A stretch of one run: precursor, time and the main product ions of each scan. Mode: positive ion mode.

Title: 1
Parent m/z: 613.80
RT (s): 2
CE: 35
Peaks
276.949 1000
604.394 598

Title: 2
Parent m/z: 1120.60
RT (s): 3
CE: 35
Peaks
557.168 536
812.112 318
865.529 473
881.384 1000
1056.614 969

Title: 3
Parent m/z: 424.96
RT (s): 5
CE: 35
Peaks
416.789 1000

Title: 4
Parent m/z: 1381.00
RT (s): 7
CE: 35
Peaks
1239.606 1000

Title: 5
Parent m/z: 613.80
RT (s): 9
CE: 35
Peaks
181.482 1000
441.790 409

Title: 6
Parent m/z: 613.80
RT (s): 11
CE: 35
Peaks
554.271 1000

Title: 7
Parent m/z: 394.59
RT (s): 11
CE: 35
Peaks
295.342 1000

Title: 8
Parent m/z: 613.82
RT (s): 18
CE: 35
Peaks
175.271 1000

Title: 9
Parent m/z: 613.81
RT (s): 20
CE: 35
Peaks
459.879 1000

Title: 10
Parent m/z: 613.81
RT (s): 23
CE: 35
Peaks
192.481 1000
586.100 620

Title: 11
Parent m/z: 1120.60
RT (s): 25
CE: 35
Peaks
819.762 417
926.479 1000

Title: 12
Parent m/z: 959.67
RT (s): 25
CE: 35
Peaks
421.913 1000

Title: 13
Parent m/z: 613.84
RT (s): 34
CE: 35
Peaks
568.573 1000

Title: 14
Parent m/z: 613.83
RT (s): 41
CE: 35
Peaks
401.836 1000

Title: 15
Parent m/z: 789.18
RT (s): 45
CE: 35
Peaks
548.608 635
634.617 634
744.497 361
783.908 1000

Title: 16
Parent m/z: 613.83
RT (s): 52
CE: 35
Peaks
378.726 1000

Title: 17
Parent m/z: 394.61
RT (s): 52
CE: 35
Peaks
303.329 1000

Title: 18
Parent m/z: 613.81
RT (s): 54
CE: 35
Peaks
528.539 900
529.365 1000

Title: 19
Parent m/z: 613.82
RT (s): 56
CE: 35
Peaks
254.729 362
264.317 1000
465.745 203

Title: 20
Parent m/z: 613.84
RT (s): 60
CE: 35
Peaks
401.261 494
610.358 1000

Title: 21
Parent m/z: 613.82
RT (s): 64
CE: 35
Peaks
343.575 1000

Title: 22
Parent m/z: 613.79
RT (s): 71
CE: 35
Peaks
555.327 1000

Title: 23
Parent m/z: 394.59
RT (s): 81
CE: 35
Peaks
116.988 561
172.177 1000

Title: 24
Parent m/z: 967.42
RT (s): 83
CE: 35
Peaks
366.964 1000

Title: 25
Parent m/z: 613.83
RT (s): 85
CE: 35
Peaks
580.342 1000

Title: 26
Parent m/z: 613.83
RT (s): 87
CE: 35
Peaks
175.104 1000

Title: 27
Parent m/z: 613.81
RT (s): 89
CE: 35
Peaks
292.646 943
535.561 1000

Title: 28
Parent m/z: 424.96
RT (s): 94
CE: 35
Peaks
123.065 1000

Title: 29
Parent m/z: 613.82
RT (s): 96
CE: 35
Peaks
428.227 148
444.980 1000

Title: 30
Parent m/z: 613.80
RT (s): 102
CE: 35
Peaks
178.581 864
187.267 537
525.862 1000

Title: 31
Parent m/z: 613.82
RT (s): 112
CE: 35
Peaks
236.696 1000
254.605 844

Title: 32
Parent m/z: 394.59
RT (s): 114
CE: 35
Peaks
167.116 1000

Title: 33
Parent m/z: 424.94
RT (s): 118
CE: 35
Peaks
163.820 1000

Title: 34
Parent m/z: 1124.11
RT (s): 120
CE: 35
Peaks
1099.537 1000

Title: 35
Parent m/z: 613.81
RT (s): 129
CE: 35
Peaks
569.719 1000

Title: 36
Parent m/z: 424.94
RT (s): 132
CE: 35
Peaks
128.698 814
159.384 417
383.316 1000

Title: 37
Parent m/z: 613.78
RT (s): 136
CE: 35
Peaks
380.552 431
566.334 1000

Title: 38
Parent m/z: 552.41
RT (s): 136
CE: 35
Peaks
352.389 1000

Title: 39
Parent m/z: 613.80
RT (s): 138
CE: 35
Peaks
431.446 1000

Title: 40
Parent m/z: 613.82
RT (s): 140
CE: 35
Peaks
157.113 1000

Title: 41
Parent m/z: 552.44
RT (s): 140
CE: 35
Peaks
328.813 789
388.458 1000

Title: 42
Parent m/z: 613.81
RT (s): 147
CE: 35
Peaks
579.119 1000

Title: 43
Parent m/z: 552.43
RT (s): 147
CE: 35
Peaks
524.399 1000

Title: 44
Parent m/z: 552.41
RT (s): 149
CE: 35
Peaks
140.212 1000
439.424 715

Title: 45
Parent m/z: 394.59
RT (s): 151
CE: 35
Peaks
173.169 1000
368.832 245

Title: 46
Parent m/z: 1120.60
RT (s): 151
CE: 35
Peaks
735.174 707
958.617 1000

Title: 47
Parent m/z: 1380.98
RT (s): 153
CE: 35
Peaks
1137.690 1000

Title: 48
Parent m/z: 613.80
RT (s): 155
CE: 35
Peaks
272.307 465
415.250 151
546.322 1000

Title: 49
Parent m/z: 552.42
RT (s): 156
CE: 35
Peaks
333.446 1000

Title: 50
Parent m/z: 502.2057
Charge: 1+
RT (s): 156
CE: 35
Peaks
433.972 1000

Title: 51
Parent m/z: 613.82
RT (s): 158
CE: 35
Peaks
266.728 488
284.990 1000
343.973 938

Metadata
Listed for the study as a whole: food metagenome, blank sample
MS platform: LTQ-FT (Thermo Fisher Scientific)
This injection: organism: food metagenome; food: Lactic acid bacteria beverages
Data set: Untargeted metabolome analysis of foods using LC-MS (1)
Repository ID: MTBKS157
